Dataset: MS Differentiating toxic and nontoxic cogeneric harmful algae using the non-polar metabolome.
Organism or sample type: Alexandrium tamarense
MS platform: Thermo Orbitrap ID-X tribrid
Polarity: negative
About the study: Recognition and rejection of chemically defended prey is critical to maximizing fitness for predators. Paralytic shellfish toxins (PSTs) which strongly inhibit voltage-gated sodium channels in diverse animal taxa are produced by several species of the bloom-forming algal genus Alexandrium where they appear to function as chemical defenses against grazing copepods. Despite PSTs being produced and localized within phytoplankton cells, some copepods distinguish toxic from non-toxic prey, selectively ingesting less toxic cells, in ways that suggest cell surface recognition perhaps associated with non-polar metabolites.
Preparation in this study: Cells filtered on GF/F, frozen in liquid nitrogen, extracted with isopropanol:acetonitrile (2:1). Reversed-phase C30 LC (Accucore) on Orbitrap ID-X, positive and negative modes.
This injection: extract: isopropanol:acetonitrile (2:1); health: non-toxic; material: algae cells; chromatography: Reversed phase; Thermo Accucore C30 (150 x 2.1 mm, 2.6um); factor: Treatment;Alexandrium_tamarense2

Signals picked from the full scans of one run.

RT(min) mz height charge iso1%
4.12 873.537 4.7e5 1 48
4.12 197.808 3.9e5 - -
4.12 195.811 2.9e5 - -
4.12 721.461 2.3e5 - -
4.12 745.526 2.3e5 1 50
4.12 1531.087 2.2e5 1 111
4.12 676.487 1.7e5 - -
4.12 653.500 1.6e5 - -
4.12 828.551 1.5e5 - -
4.12 661.468 1.5e5 - -
4.12 929.490 1.5e5 - -
4.12 740.547 1.2e5 1 72
4.12 745.483 1.1e5 - -
4.13 971.503 3.3e5 1 64
4.13 516.428 3.2e5 1 31
4.13 827.547 1.6e5 - -
4.13 723.662 1.5e5 1 46
4.13 551.469 1.3e5 1 46
4.14 1571.056 2.9e5 1 91
4.14 751.496 2.4e5 1 55
4.14 1034.526 2.3e5 1 88
4.14 817.657 1.9e5 1 37
4.14 199.805 1.8e5 - -
4.14 703.624 1.8e5 1 50
4.14 1615.055 1.3e5 - -
4.14 776.522 1.2e5 - -
4.15 759.518 3.4e5 - -
4.15 345.104 2.3e5 - -
4.15 722.464 1.4e5 - -
4.15 170.833 1.4e5 - -
4.16 622.460 2.9e5 1 41
4.16 887.518 2.7e5 1 52
4.16 999.534 2.7e5 1 63
4.16 776.532 2.3e5 1 44
4.16 1597.069 2.1e5 1 108
4.16 845.467 1.6e5 1 69
4.16 623.598 1.5e5 - -
4.16 889.549 1.2e5 1 67
4.17 702.531 4.4e5 1 39
4.17 812.509 2.1e5 1 49
4.17 746.467 1.5e5 - -
4.18 858.610 4.0e5 1 62
4.18 890.525 3.3e5 1 55
4.18 936.515 1.8e5 1 36
4.18 762.508 1.7e5 1 50
4.18 664.516 1.5e5 - -
4.18 599.433 1.3e5 1 40
4.19 700.477 1.6e5 - -
4.20 788.524 4.7e5 1 45
4.20 714.493 1.5e5 - -
4.20 733.635 1.2e5 - -
4.20 455.014 1.2e5 - -
4.21 574.483 6.2e5 - -
4.21 847.558 5.8e5 1 45
4.21 870.593 3.0e5 1 51
4.21 699.461 2.5e5 - -
4.21 861.559 1.7e5 1 51
4.21 849.585 1.3e5 1 73
4.21 804.509 1.3e5 - -
4.22 734.467 4.5e5 1 44
4.22 816.576 3.9e5 - -
4.22 838.569 3.6e5 1 42
4.22 662.476 2.9e5 - -
4.22 771.518 2.6e5 1 47
4.22 758.519 2.4e5 - -
4.23 727.515 7.7e5 1 48
4.23 610.460 7.1e5 1 36
4.23 535.474 3.9e5 1 34
4.23 700.484 3.5e5 - -
4.23 657.473 3.3e5 1 50
4.23 743.532 2.2e5 1 58
4.23 1231.716 2.2e5 1 66
4.23 724.573 2.2e5 1 35
4.23 779.605 2.1e5 1 58
4.23 649.468 1.8e5 1 62
4.23 646.486 1.5e5 - -
4.23 637.479 1.5e5 - -
4.23 878.562 1.5e5 - -
4.23 673.449 1.4e5 - -
4.23 815.641 1.2e5 - -
4.23 725.500 1.2e5 - -
4.23 711.484 1.2e5 - -
4.23 505.427 1.2e5 - -
4.24 917.544 4.3e5 1 53
4.24 767.532 2.4e5 1 47
4.24 601.468 1.7e5 - -
4.24 593.515 1.4e5 - -
4.25 945.577 4.9e5 1 63
4.25 674.468 4.3e5 - -
4.25 758.579 2.6e5 1 72
4.25 495.443 2.3e5 - -
4.25 425.400 1.6e5 - -
4.25 1099.665 1.4e5 1 45
4.26 697.460 4.9e5 1 57
4.26 495.454 2.8e5 1 30
4.26 623.536 2.5e5 1 56
4.26 846.610 1.8e5 - -
4.26 789.511 1.7e5 1 49
4.27 633.582 3.1e5 1 48
4.27 465.432 2.7e5 1 36
